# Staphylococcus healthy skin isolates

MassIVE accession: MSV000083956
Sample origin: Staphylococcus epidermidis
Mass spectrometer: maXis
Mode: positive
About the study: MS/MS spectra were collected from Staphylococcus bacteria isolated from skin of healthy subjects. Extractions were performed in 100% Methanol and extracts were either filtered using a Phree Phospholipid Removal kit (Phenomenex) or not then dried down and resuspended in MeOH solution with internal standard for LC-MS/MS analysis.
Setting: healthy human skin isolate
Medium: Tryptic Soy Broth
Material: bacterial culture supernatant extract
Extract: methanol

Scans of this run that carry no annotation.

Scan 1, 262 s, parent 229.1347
Ion m/z	Rel. Int. %
119.0916	18
133.1036	18
137.0684	5
169.1037	12
172.8829	16
174.9533	10
183.1142	15
210.1499	3
211.1051	6
211.1311	17
215.1015	11
227.1662	17
229.1328	100

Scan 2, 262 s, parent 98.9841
Ion m/z	Rel. Int. %
97.9953	18
98.0085	30
98.9851	100

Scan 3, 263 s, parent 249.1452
Ion m/z	Rel. Int. %
155.0879	22
191.0815	10
233.1534	20
233.2105	16
249.1454	100

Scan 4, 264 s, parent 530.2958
Ion m/z	Rel. Int. %
167.0647	10
187.1171	13
200.0739	13
206.1277	13
211.1453	24
216.1448	13
229.0830	12
229.1533	100
230.1605	11
273.1276	20
279.2229	11
324.1436	15
324.2408	10
348.0534	11
414.1902	12
433.1566	11
474.2685	12
516.2201	16

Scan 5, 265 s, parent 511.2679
Ion m/z	Rel. Int. %
116.0704	49
118.0908	33
133.0593	26
163.0571	23
171.1478	27
172.1116	26
199.1456	48
229.1581	44
245.1165	100
255.1574	23
273.1502	36
274.1299	25
301.1290	40
323.1636	24
333.0403	22
343.1772	26
398.1760	29
511.2750	30

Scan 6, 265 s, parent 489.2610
Ion m/z	Rel. Int. %
200.1411	36
220.0839	27
229.1506	100
231.1440	38
244.1325	25
245.1282	27
250.1006	31
259.1313	23
263.1312	32
287.1476	34
297.2864	31
308.1905	23
323.1772	26
358.2135	29
383.2013	25
440.2050	23
487.2945	85
489.2554	31

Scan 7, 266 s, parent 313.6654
Ion m/z	Rel. Int. %
116.0696	78
117.0685	35
188.0494	24
189.0508	17
200.1651	23
201.1637	17
205.0599	18
206.0522	25
207.0369	17
212.1431	18
231.1213	22
245.0727	16
248.0681	23
273.1347	100
274.1372	30
291.0020	17
291.9961	18
301.1336	39

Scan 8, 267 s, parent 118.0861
Ion m/z	Rel. Int. %
85.1143	5
118.0872	100

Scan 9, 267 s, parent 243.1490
Ion m/z	Rel. Int. %
119.9519	4
144.0006	5
152.1021	3
187.0879	3
214.0949	4
214.1176	5
243.1508	100

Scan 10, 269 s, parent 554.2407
Ion m/z	Rel. Int. %
116.0732	19
185.0694	15
215.1382	13
231.1704	14
250.1286	11
263.1282	15
264.1137	97
265.1196	13
285.1032	11
292.1072	100
293.1041	14
294.1169	13
324.1247	11
326.2005	10
360.1901	26
361.1231	10
361.1942	10
398.0719	10

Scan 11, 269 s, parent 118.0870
Ion m/z	Rel. Int. %
117.1006	14
118.0509	18
118.0846	100

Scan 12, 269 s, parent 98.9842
Ion m/z	Rel. Int. %
98.0610	13
98.9852	100

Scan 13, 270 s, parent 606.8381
Ion m/z	Rel. Int. %
160.1113	13
199.1041	30
227.0972	22
229.1163	9
245.1299	8
259.1790	12
263.1229	9
287.1742	15
342.1377	9
342.1802	24
343.1831	8
344.1150	9
344.1790	100
345.1976	13
472.2879	9
555.3138	8
583.3220	36
584.3173	11

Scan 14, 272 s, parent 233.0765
Ion m/z	Rel. Int. %
179.1067	17
233.0732	100

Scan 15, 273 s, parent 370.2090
Ion m/z	Rel. Int. %
132.1013	11
178.0676	8
183.1517	14
184.1454	6
188.0469	13
206.0518	22
207.0520	4
217.0676	4
229.1549	100
230.1608	14
273.1330	96
274.1398	5
301.1299	51
302.1292	6
342.2324	4

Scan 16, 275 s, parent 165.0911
Ion m/z	Rel. Int. %
120.0823	19
123.0465	21
124.0664	11
136.0841	5
147.0898	17
149.0474	5
165.0939	100

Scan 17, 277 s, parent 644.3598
Ion m/z	Rel. Int. %
133.0650	53
183.1061	54
215.1455	56
229.1562	100
251.1260	67
286.8293	53
304.2268	54
326.1975	65
370.2176	54
388.2145	57
393.1898	64
462.2641	86
528.1973	55
531.2431	83
543.3092	53
630.2832	58
642.2945	69
642.3491	74

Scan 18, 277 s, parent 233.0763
Ion m/z	Rel. Int. %
95.0884	16
170.9733	15
229.0235	8
233.0789	100

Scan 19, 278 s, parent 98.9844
Ion m/z	Rel. Int. %
98.9474	21
98.9837	100
99.0535	5

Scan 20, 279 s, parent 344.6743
Ion m/z	Rel. Int. %
87.0979	16
116.0169	7
116.0706	100
118.0882	12
175.1109	9
183.1449	21
211.1301	10
211.1533	10
222.0630	8
223.0654	20
229.1555	10
240.0824	10
240.2365	52
268.0709	16
297.1984	9
335.1455	72
336.1446	12
337.1532	9

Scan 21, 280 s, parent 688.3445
Ion m/z	Rel. Int. %
183.1464	39
211.1473	48
222.0658	20
229.1573	22
240.0751	34
241.0784	15
250.0617	14
268.0639	29
326.2038	100
335.0982	11
335.1495	96
336.1482	25
363.1400	46
364.1451	17
440.2527	14
460.2147	10
573.2841	60
574.2554	15

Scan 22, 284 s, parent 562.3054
Ion m/z	Rel. Int. %
118.0892	23
170.1154	26
183.1057	16
199.1106	41
227.0655	17
227.1015	35
229.1220	32
229.1540	20
246.1266	24
247.1260	15
295.1667	63
314.1747	20
326.1690	17
342.1901	24
344.1867	100
345.1813	46
358.2006	19
486.2560	18

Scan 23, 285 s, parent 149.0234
Ion m/z	Rel. Int. %
148.1011	12
149.0229	100

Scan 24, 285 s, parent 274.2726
Ion m/z	Rel. Int. %
116.0123	20
159.9587	100
197.1651	20
203.1859	67
204.9688	65
204.9820	85
254.2455	87
257.2217	57
269.0415	75

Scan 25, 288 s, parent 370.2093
Ion m/z	Rel. Int. %
86.0935	9
132.1056	12
183.1506	9
193.1642	10
205.0479	9
206.0546	11
212.1304	10
229.1534	100
230.1571	17
231.1192	10
239.1311	9
273.0806	11
273.1369	45
274.1392	10
279.1192	9
301.1296	45
302.1319	20
303.1235	10

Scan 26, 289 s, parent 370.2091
Ion m/z	Rel. Int. %
132.1034	7
183.1481	14
188.0462	11
203.0561	5
205.0680	5
206.0550	8
211.1487	16
212.1309	6
229.1553	100
230.1583	10
231.1241	23
255.1028	5
260.1306	6
272.9801	5
273.1369	48
274.1405	18
301.1310	39
302.1324	6

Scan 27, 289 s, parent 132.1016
Ion m/z	Rel. Int. %
86.0958	28
132.1021	100

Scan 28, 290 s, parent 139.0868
Ion m/z	Rel. Int. %
122.9767	12
139.0864	100

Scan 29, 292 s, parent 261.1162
Ion m/z	Rel. Int. %
172.0680	18
233.1825	45
257.9869	100

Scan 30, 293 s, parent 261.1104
Ion m/z	Rel. Int. %
99.0638	100
175.0956	54
213.9635	33
239.0699	83
243.1226	73

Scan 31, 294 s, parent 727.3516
Ion m/z	Rel. Int. %
183.1495	69
211.1169	20
211.1383	35
229.1576	22
261.0749	19
262.0782	16
277.1718	12
307.0396	18
307.0799	23
308.0918	22
326.2054	79
327.2068	22
374.1637	100
402.1530	40
499.2035	15
612.2946	37
613.2812	20
727.3544	41

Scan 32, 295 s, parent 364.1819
Ion m/z	Rel. Int. %
86.0946	21
101.1108	24
116.0728	100
167.0032	22
176.8920	13
197.1263	19
215.0147	5
227.0747	11
229.1261	15
243.1572	18
257.1186	17
261.0943	14
264.1017	20
271.1816	13
277.1357	17
290.2602	14
292.1134	19
299.0635	23

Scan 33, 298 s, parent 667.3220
Ion m/z	Rel. Int. %
167.0598	8
168.0666	4
264.1098	59
265.1154	7
292.1066	100
293.1095	23

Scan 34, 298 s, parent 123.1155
Ion m/z	Rel. Int. %
81.0678	13
94.0618	13
105.0701	19
123.1148	100

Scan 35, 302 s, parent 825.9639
Ion m/z	Rel. Int. %
205.0951	37
215.1348	28
231.0829	18
232.9121	20
233.1374	24
265.8926	18
302.1088	19
333.0682	28
333.1857	66
417.0869	20
471.9265	19
498.1425	18
530.2220	18
554.0737	18
569.2787	21
638.2819	24
709.1105	18
825.9598	100

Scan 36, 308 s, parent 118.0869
Ion m/z	Rel. Int. %
118.0469	12
118.0661	15
118.0866	100
118.1242	6

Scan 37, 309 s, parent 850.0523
Ion m/z	Rel. Int. %
120.0823	19
199.0904	21
224.1137	21
248.9242	26
249.1127	25
347.1676	20
377.2520	20
392.9350	23
399.1588	28
526.1717	20
545.0431	25
583.2466	22
592.2139	19
600.2437	20
610.2332	22
675.9704	26
807.9363	27
807.9879	100

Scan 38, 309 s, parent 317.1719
Ion m/z	Rel. Int. %
78.9769	27
97.1039	72
111.1136	90
111.9199	27
227.1917	90
235.0617	28
255.2576	52
259.0938	42
275.0688	57
278.0435	75
281.2358	36
299.2014	48
315.1949	75
315.2756	100

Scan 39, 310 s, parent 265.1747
Ion m/z	Rel. Int. %
86.0950	7
168.9670	3
213.9818	5
233.1177	25
265.1728	100

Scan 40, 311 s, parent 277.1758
Ion m/z	Rel. Int. %
116.0770	6
132.0751	5
139.8739	4
166.1050	2
179.1060	7
216.1403	6
223.1087	4
230.9184	6
235.0576	4
238.0451	5
259.1168	2
272.9750	6
277.1775	100

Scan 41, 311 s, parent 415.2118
Ion m/z	Rel. Int. %
87.0429	7
107.0897	7
119.0859	100
120.0827	30
135.0833	52
136.0870	10
182.0980	11
200.1484	8
217.0763	8
222.1341	7
247.0196	12
281.1458	9
282.1383	18
287.1544	7
298.9041	9
301.0256	9
336.1755	8
338.1900	10

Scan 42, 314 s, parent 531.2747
Ion m/z	Rel. Int. %
118.0798	14
119.0880	100
133.0684	29
135.0796	17
166.0823	13
203.1093	12
206.1326	11
212.0791	10
217.1151	20
229.1533	11
233.9960	10
235.1527	16
243.0793	15
263.1249	42
411.1607	23
415.1890	10
510.3253	11
531.2771	41

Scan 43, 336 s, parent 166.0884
Ion m/z	Rel. Int. %
112.1072	19
120.9841	13
124.0889	24
166.0920	100

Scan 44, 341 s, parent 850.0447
Ion m/z	Rel. Int. %
164.9501	30
175.9704	21
227.1031	23
236.9616	25
363.1577	20
430.1911	19
437.1693	26
441.0175	16
475.2493	20
675.9299	33
675.9901	31
677.9730	20
793.0917	18
808.0094	100
808.1609	16
808.9698	18
809.0430	24
850.0506	23

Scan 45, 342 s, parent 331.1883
Ion m/z	Rel. Int. %
95.0870	13
181.0858	12
208.9308	12
234.1479	9
241.0021	12
255.2318	9
263.9789	13
265.2187	10
276.1514	21
295.2206	8
307.0217	8
314.8047	11
320.8820	11
329.1403	9
329.1626	12
331.1854	100

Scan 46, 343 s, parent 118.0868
Ion m/z	Rel. Int. %
118.0509	12
118.0876	100
118.1275	24
118.4578	5

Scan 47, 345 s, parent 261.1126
Ion m/z	Rel. Int. %
97.9891	84
146.0518	91
183.1350	100
201.0784	65
219.0943	92
243.2140	81

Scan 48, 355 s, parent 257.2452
Ion m/z	Rel. Int. %
95.0886	42
99.0589	27
108.8607	12
109.0988	49
145.1205	57
157.1272	48
175.1220	50
181.1551	47
197.1014	44
197.1282	49
221.2093	34
230.2525	100
237.2245	38
239.2140	11
244.1794	57

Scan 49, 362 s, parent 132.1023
Ion m/z	Rel. Int. %
86.0602	9
86.0980	41
132.1040	100

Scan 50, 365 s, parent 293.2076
Ion m/z	Rel. Int. %
85.1005	20
162.8029	5
235.1652	7
264.1173	7
276.1393	12
286.0661	5
289.1419	12
293.2057	100

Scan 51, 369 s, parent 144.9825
Ion m/z	Rel. Int. %
103.9548	4
121.9669	100
123.9613	9
131.9557	8
144.9799	61

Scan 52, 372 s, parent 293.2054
Ion m/z	Rel. Int. %
233.1021	100

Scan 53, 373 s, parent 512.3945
Ion m/z	Rel. Int. %
86.0918	17
171.0165	18
171.1582	17
245.0606	16
245.1172	23
255.2262	13
272.2449	10
288.8739	14
312.1768	12
312.2553	13
312.2686	20
312.2932	20
323.1736	15
348.0003	12
349.2335	20
429.2999	11
509.4077	16
512.3879	100

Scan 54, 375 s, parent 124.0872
Ion m/z	Rel. Int. %
107.0615	16
124.0876	100

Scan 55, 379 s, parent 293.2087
Ion m/z	Rel. Int. %
82.9467	11
178.0942	9
233.0702	8
251.1379	10
276.2199	6
291.1937	7
293.2079	100

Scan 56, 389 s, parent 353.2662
Ion m/z	Rel. Int. %
123.0836	12
131.0895	13
244.1244	9
249.8686	12
281.9227	5
289.1006	6
294.1288	15
295.1468	14
331.3073	11
336.2318	12
351.1783	9
351.2191	6
351.3461	18
353.2693	100

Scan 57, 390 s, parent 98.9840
Ion m/z	Rel. Int. %
98.9843	100

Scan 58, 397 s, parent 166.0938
Ion m/z	Rel. Int. %
80.9494	11
84.9545	16
107.9712	10
109.1029	17
120.0769	17
125.9639	12
126.0593	13
127.0478	5
149.0179	6
162.0104	11
166.0971	100

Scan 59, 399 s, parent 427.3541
Ion m/z	Rel. Int. %
112.0749	44
116.0653	22
129.1020	21
132.0916	23
175.1062	100
237.0659	21
244.9084	16
258.9980	25
269.2285	19
280.1351	16
291.1954	21
311.2870	23
365.1911	20
368.1705	18
393.3095	21
410.3599	19
411.3756	16
425.3315	22

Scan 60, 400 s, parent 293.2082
Ion m/z	Rel. Int. %
159.9710	20
190.9716	23
233.0068	23
233.1306	10
247.0155	22
258.9902	18
275.1864	10
291.2265	16
293.2087	100

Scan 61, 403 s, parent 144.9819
Ion m/z	Rel. Int. %
103.9528	14
121.9638	94
131.9674	12
144.9808	100

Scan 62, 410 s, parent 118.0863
Ion m/z	Rel. Int. %
118.0849	100
118.1261	23

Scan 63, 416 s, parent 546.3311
Ion m/z	Rel. Int. %
119.0862	22
248.9500	11
263.0189	11
263.0461	28
264.0545	9
265.0609	13
314.0641	22
319.1151	37
375.1689	100
431.1472	12
431.2076	11
431.2340	15
432.2506	9
441.3262	8
464.7324	11
487.2999	87
488.2859	35
523.2589	11

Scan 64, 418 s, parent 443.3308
Ion m/z	Rel. Int. %
132.9861	25
175.1023	18
198.8461	14
198.8737	21
231.0991	17
244.1223	23
281.2097	19
283.0208	16
301.1003	27
314.7766	19
345.0609	16
355.0133	12
411.3166	8
425.3326	24
429.2894	18
429.3155	20
441.3695	40
443.3282	100

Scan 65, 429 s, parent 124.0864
Ion m/z	Rel. Int. %
123.0939	24
124.0387	17
124.0859	100
124.1241	19

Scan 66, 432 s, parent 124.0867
Ion m/z	Rel. Int. %
115.9596	8
124.0874	100

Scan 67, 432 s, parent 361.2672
Ion m/z	Rel. Int. %
265.2528	9
297.8490	4
301.0462	7
315.1307	11
341.1894	10
341.2864	8
361.2648	100

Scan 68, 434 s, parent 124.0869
Ion m/z	Rel. Int. %
107.0821	15
124.0889	100

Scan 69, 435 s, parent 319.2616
Ion m/z	Rel. Int. %
214.9779	15
235.0701	7
237.1097	26
280.1952	19
319.2628	100

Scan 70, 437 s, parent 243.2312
Ion m/z	Rel. Int. %
97.1044	14
111.1209	24
120.0862	18
125.0995	13
135.1135	16
196.8631	4
205.1964	19
226.2072	18
243.2285	100

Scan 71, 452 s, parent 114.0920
Ion m/z	Rel. Int. %
95.0440	14
114.0913	100

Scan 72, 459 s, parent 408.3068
Ion m/z	Rel. Int. %
80.9469	41
98.9802	47
124.0414	44
124.0743	29
179.1404	30
192.1378	43
220.1610	51
221.1834	33
236.1667	100
250.2982	34
251.1324	46
253.1816	65
291.8798	43
297.1379	37
329.1933	31
373.0200	36
391.2934	31
406.2757	59

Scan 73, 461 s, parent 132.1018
Ion m/z	Rel. Int. %
86.0965	66
103.9555	11
121.9662	94
121.9968	8
132.1036	100

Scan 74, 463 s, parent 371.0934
Ion m/z	Rel. Int. %
91.0544	26
147.0668	25
183.0980	20
249.1723	17
255.0406	29
269.9817	24
271.2108	16
283.0279	19
284.8102	17
285.0143	100
286.0064	34
286.8424	20
287.0103	17
299.0659	61
355.0353	38
355.0748	57
355.9832	16
357.0721	49
